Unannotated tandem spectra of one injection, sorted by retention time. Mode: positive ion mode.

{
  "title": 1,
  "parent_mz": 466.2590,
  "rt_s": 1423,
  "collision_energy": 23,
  "Mz": [101.983, 104.886, 132.866, 144.063, 238.915, 281.066, 313.811, 343.795],
  "i": [1.00, 0.76, 0.75, 0.83, 0.85, 0.79, 0.85, 0.97]
}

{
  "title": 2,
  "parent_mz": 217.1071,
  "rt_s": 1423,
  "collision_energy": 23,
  "Mz": [86.905, 217.106],
  "i": [0.20, 1.00]
}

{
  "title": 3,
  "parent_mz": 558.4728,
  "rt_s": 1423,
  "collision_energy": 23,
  "Mz": [63.955, 127.915, 175.058, 535.542],
  "i": [0.87, 0.94, 1.00, 0.96]
}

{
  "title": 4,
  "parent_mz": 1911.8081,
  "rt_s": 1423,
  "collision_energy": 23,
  "Mz": [163.571, 215.655, 217.894, 289.837, 310.555, 436.866, 438.365, 500.624, 539.757, 554.256, 601.529, 784.633, 1047.879, 1105.386, 1281.789, 1621.050],
  "i": [0.84, 0.83, 0.84, 0.92, 0.90, 0.91, 0.97, 0.80, 0.84, 0.90, 0.83, 0.80, 0.96, 0.84, 0.83, 1.00]
}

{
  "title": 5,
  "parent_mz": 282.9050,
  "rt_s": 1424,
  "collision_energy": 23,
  "Mz": [76.038, 82.094, 87.946, 119.895, 206.173, 232.928, 250.939],
  "i": [0.70, 0.60, 0.79, 0.64, 0.70, 1.00, 0.73]
}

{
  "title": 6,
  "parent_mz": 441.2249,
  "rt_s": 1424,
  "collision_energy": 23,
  "Mz": [67.884, 70.888, 86.008, 115.897, 183.028, 332.855, 441.225],
  "i": [0.04, 0.04, 0.04, 0.05, 0.04, 0.04, 1.00]
}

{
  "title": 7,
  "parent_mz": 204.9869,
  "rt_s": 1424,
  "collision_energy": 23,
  "Mz": [83.061, 84.960, 88.978, 164.015, 204.987],
  "i": [0.12, 0.12, 0.20, 0.12, 1.00]
}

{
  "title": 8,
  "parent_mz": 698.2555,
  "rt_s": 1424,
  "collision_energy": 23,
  "Mz": [93.355, 115.241, 190.355, 195.607, 221.085, 295.103, 369.122],
  "i": [0.54, 0.55, 0.51, 0.52, 0.78, 0.63, 1.00]
}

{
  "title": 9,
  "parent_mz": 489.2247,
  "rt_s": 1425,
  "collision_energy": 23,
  "Mz": [85.865, 100.928, 102.918, 141.176, 348.915, 414.026, 489.224],
  "i": [0.08, 0.09, 0.08, 0.08, 0.10, 0.09, 1.00]
}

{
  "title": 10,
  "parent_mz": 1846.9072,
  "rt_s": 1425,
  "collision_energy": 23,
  "Mz": [278.213, 464.772, 521.466, 902.568, 1303.819],
  "i": [0.82, 1.00, 0.80, 0.82, 0.98]
}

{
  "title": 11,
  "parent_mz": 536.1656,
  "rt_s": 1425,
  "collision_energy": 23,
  "Mz": [65.998, 110.982, 168.835, 178.941, 188.070, 241.229, 257.217, 281.052, 299.062, 415.038, 462.362, 503.107],
  "i": [0.21, 0.26, 0.25, 0.25, 0.22, 0.24, 0.29, 0.40, 1.00, 0.32, 0.26, 0.43]
}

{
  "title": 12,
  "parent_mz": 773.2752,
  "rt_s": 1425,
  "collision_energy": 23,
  "Mz": [128.629, 133.182, 135.268, 244.610, 354.582, 511.197, 525.429, 637.571],
  "i": [0.97, 0.89, 0.91, 0.97, 0.94, 0.92, 0.91, 1.00]
}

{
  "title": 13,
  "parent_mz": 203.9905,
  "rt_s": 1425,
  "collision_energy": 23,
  "Mz": [94.908, 121.973, 168.969, 203.990],
  "i": [0.18, 0.22, 0.17, 1.00]
}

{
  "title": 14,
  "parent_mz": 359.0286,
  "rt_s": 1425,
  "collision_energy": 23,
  "Mz": [54.947, 66.053, 200.954, 294.281],
  "i": [0.84, 0.79, 1.00, 0.96]
}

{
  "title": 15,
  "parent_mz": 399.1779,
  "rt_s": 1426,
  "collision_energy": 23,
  "Mz": [157.191, 193.822, 341.755, 399.178],
  "i": [0.03, 0.02, 0.03, 1.00]
}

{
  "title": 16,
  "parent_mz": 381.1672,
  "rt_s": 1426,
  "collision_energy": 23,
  "Mz": [74.886, 118.873, 169.150, 216.052, 256.781, 381.167],
  "i": [0.06, 0.06, 0.06, 0.06, 0.06, 1.00]
}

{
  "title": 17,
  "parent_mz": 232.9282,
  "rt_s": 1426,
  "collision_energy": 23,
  "Mz": [54.974, 73.067, 118.994, 202.066, 214.918],
  "i": [0.69, 0.70, 0.70, 1.00, 0.69]
}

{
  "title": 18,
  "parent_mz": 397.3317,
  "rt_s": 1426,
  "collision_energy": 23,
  "Mz": [63.981, 102.910, 127.112, 295.165, 305.901, 339.399, 343.326, 397.331],
  "i": [0.24, 0.25, 0.27, 0.23, 0.24, 0.26, 0.20, 1.00]
}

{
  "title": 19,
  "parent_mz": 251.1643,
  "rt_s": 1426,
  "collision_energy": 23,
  "Mz": [86.934, 90.967, 135.081, 193.122, 251.164],
  "i": [0.24, 0.21, 0.51, 0.24, 1.00]
}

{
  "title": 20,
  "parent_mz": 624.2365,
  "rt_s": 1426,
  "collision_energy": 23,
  "Mz": [132.106, 189.120, 291.960, 295.103, 369.122, 474.727],
  "i": [0.66, 0.71, 0.74, 1.00, 0.97, 0.63]
}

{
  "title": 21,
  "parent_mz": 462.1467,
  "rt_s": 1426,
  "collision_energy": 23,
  "Mz": [68.974, 84.029, 109.892, 189.804],
  "i": [0.87, 1.00, 0.97, 0.95]
}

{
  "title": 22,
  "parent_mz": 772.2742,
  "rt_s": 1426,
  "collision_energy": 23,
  "Mz": [107.967, 170.956, 471.424, 494.171, 701.842, 725.419],
  "i": [0.88, 0.81, 1.00, 0.87, 0.85, 0.95]
}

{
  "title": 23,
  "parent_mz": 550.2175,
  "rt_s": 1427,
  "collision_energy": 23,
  "Mz": [58.697, 64.274, 82.616, 129.154, 133.454, 251.781, 269.992, 272.552, 301.446],
  "i": [0.85, 0.82, 0.97, 0.77, 0.95, 0.82, 0.78, 0.87, 1.00]
}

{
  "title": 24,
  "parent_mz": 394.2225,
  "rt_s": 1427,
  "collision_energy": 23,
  "Mz": [70.012, 126.074, 145.133, 163.098, 250.066],
  "i": [0.91, 0.79, 1.00, 0.89, 0.97]
}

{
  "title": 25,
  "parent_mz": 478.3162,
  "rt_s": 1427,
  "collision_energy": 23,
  "Mz": [68.404, 74.748, 135.076, 137.716, 150.900, 156.630, 251.426, 275.509, 305.521],
  "i": [0.86, 1.00, 0.94, 0.82, 0.89, 0.81, 0.83, 0.92, 0.86]
}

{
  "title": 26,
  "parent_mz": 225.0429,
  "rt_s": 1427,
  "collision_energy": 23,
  "Mz": [72.962, 184.814, 213.263, 225.043],
  "i": [0.25, 0.26, 0.28, 1.00]
}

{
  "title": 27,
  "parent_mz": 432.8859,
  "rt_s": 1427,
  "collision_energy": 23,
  "Mz": [68.417, 70.305, 71.292, 80.278, 87.768, 88.371, 89.493, 103.737, 109.245, 141.208, 167.812, 201.609, 220.952, 239.592],
  "i": [0.77, 0.82, 0.70, 0.81, 0.76, 0.66, 0.68, 0.83, 0.76, 0.67, 0.70, 0.68, 0.81, 1.00]
}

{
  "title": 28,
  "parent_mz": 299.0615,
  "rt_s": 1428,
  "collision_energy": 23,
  "Mz": [78.922, 97.123, 108.032, 299.059],
  "i": [0.82, 0.70, 0.78, 1.00]
}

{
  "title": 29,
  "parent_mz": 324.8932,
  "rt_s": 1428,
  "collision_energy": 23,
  "Mz": [53.546, 55.466, 65.101, 69.690, 71.952, 72.527, 81.222, 82.857, 89.357, 94.569, 98.008, 98.378, 103.546, 116.459, 143.604, 311.901],
  "i": [0.93, 0.96, 0.97, 1.00, 0.86, 0.95, 0.80, 0.95, 0.90, 0.96, 0.95, 0.86, 0.94, 1.00, 0.96, 0.89]
}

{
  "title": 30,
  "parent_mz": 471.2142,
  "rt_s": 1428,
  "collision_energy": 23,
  "Mz": [85.042, 114.041, 200.127, 471.215],
  "i": [0.32, 0.32, 0.32, 1.00]
}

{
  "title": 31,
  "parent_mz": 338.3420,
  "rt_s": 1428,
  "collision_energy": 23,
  "Mz": [69.983, 160.965, 229.881, 248.809, 338.342],
  "i": [0.29, 0.34, 0.34, 0.33, 1.00]
}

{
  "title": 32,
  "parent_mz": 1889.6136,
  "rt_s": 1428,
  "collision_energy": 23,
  "Mz": [152.454, 1564.189],
  "i": [0.80, 1.00]
}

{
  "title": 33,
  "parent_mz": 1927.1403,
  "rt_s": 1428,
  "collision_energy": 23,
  "Mz": [183.598, 194.189, 214.121, 263.469, 291.232, 332.897, 901.109, 1630.834],
  "i": [0.81, 0.90, 0.99, 0.96, 0.83, 0.96, 0.98, 1.00]
}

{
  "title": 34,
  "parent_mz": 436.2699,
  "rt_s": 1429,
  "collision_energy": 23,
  "Mz": [69.873, 71.996, 126.835, 130.472],
  "i": [0.90, 0.91, 1.00, 0.93]
}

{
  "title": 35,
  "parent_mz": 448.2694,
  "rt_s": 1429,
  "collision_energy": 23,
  "Mz": [55.973, 107.032, 113.907, 188.959, 237.267],
  "i": [1.00, 0.93, 1.00, 0.81, 0.93]
}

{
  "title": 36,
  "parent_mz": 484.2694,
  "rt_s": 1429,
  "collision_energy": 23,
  "Mz": [103.094, 188.137, 359.133, 484.274],
  "i": [0.36, 0.36, 0.41, 1.00]
}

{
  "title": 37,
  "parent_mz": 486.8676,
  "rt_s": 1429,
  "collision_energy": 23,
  "Mz": [61.088, 73.877, 85.983, 88.071, 284.688, 304.113, 445.438, 485.206],
  "i": [0.87, 0.89, 0.91, 0.85, 1.00, 0.80, 0.81, 0.82]
}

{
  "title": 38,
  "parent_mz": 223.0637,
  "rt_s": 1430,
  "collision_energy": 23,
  "Mz": [60.408, 67.568, 70.170, 71.205, 76.071, 78.268, 110.793, 150.556, 152.424, 169.660, 170.541, 223.063],
  "i": [0.14, 0.15, 0.14, 0.14, 0.14, 0.14, 0.14, 0.12, 0.14, 0.14, 0.15, 1.00]
}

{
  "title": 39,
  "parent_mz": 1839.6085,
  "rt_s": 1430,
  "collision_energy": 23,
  "Mz": [162.319, 172.167, 237.962, 241.008, 573.894, 599.461, 668.232, 686.446, 756.458, 771.847, 908.620, 1035.072, 1364.077, 1662.953],
  "i": [0.77, 0.88, 0.78, 0.77, 0.84, 0.84, 0.84, 0.93, 1.00, 0.78, 0.83, 0.98, 0.85, 0.97]
}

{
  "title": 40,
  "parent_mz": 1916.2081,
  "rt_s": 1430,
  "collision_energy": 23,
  "Mz": [173.973, 203.085, 237.760, 304.314, 641.173, 669.016, 1627.182],
  "i": [0.47, 1.00, 0.42, 0.44, 0.42, 0.38, 0.55]
}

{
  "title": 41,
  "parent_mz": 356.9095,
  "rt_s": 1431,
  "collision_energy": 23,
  "Mz": [61.068, 77.086, 100.010, 215.926],
  "i": [0.76, 1.00, 0.73, 0.82]
}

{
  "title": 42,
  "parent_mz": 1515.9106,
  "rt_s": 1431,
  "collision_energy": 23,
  "Mz": [154.046, 179.119, 215.054, 240.863, 403.981, 437.206, 458.769, 1019.053],
  "i": [0.93, 0.83, 0.90, 1.00, 0.81, 0.99, 1.00, 0.90]
}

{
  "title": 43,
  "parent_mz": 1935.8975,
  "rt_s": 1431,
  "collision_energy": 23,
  "Mz": [199.457, 211.313, 241.521, 254.110, 564.501, 598.001, 1176.182, 1397.493],
  "i": [0.83, 0.85, 0.85, 0.86, 0.94, 0.92, 0.97, 1.00]
}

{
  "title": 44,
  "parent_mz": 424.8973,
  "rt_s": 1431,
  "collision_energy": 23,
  "Mz": [58.071, 85.106, 187.240, 227.883],
  "i": [0.80, 1.00, 0.82, 0.86]
}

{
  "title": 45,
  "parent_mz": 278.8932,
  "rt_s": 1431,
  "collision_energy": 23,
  "Mz": [50.676, 77.522, 103.315, 133.160],
  "i": [0.87, 1.00, 0.88, 0.89]
}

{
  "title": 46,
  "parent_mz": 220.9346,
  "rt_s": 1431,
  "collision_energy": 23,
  "Mz": [62.048, 90.977, 161.096, 161.210, 193.122],
  "i": [0.17, 1.00, 0.20, 0.18, 0.18]
}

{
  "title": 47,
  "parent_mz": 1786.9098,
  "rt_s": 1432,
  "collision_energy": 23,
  "Mz": [232.441, 300.587, 374.840, 426.528, 531.535, 867.168, 1472.496],
  "i": [0.79, 0.88, 0.85, 0.83, 0.82, 0.81, 1.00]
}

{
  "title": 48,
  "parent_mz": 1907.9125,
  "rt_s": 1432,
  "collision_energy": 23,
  "Mz": [205.893, 243.589, 252.508, 257.274, 285.346, 832.823, 938.013, 939.263, 1001.019, 1001.149, 1505.080],
  "i": [0.72, 0.78, 0.65, 0.64, 0.74, 0.68, 0.76, 0.76, 0.77, 1.00, 0.84]
}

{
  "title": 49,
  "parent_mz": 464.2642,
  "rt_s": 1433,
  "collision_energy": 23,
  "Mz": [62.925, 114.869, 130.866, 161.961, 229.126, 303.853, 354.246],
  "i": [0.85, 0.90, 1.00, 0.88, 0.81, 0.91, 0.92]
}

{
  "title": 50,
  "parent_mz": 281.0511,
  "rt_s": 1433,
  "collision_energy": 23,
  "Mz": [88.968, 104.138, 227.845, 281.051],
  "i": [0.91, 0.79, 0.82, 1.00]
}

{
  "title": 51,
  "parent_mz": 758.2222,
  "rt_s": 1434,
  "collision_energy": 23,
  "Mz": [83.920, 101.086, 149.045, 171.100, 179.063, 221.085, 225.043, 239.095, 260.072, 281.051, 295.103, 299.062, 341.018, 355.070, 359.028, 360.891, 415.036, 429.089, 503.108, 546.390, 758.225],
  "i": [0.04, 0.04, 0.07, 0.04, 0.03, 0.17, 0.11, 0.17, 0.05, 0.33, 0.08, 1.00, 0.10, 0.41, 0.39, 0.04, 0.36, 0.52, 0.49, 0.04, 0.07]
}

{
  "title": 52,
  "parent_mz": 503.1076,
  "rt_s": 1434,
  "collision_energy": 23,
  "Mz": [63.968, 167.056, 261.707, 281.052, 299.062, 415.035, 475.777],
  "i": [0.19, 0.33, 0.23, 0.49, 1.00, 0.43, 0.24]
}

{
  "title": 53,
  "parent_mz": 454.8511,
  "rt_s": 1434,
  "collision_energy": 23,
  "Mz": [61.090, 69.958, 185.997, 196.888, 223.247],
  "i": [0.84, 1.00, 0.90, 0.81, 0.90]
}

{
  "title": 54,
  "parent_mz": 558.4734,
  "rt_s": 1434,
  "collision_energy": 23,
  "Mz": [168.992, 207.253, 252.734, 299.760],
  "i": [0.87, 1.00, 0.87, 0.85]
}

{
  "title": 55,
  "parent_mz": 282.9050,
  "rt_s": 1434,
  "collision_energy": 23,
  "Mz": [52.464, 59.145, 59.795, 61.173, 62.844, 63.414, 83.317, 163.567, 171.097, 193.435],
  "i": [0.82, 0.87, 0.95, 0.84, 0.88, 0.82, 1.00, 0.83, 0.84, 0.90]
}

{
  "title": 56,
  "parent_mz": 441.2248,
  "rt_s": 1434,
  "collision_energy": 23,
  "Mz": [183.925, 365.014, 441.224],
  "i": [0.04, 0.04, 1.00]
}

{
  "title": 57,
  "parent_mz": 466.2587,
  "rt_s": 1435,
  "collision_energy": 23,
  "Mz": [79.897, 319.154, 391.051, 424.765],
  "i": [0.98, 0.96, 0.86, 1.00]
}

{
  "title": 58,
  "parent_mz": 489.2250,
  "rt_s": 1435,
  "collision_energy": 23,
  "Mz": [71.905, 89.074, 139.090, 191.201, 248.801, 364.087, 400.987, 433.970, 489.225],
  "i": [0.09, 0.08, 0.08, 0.08, 0.11, 0.09, 0.11, 0.10, 1.00]
}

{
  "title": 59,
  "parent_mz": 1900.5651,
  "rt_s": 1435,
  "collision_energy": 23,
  "Mz": [152.942, 197.533, 210.307, 242.439, 268.673, 402.457, 462.601, 500.956, 548.474, 1075.495, 1356.344],
  "i": [0.78, 0.75, 0.68, 0.85, 0.77, 0.83, 0.75, 0.82, 0.75, 0.79, 1.00]
}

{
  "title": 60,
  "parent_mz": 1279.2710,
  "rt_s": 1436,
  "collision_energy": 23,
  "Mz": [140.836, 143.889, 494.777, 641.542],
  "i": [0.84, 0.83, 1.00, 0.96]
}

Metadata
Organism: Homo sapiens
Instrument: Thermo Orbitrap Exploris 240
Study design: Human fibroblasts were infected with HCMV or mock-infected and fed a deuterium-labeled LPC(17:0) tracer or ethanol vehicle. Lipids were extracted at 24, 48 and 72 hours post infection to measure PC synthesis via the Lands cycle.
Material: cultured fibroblast cells
Strain: HFF-hTERT fibroblasts
Treatment: HCMV infection (TB40/E-GFP)
Time: 72 hours post infection
Sample: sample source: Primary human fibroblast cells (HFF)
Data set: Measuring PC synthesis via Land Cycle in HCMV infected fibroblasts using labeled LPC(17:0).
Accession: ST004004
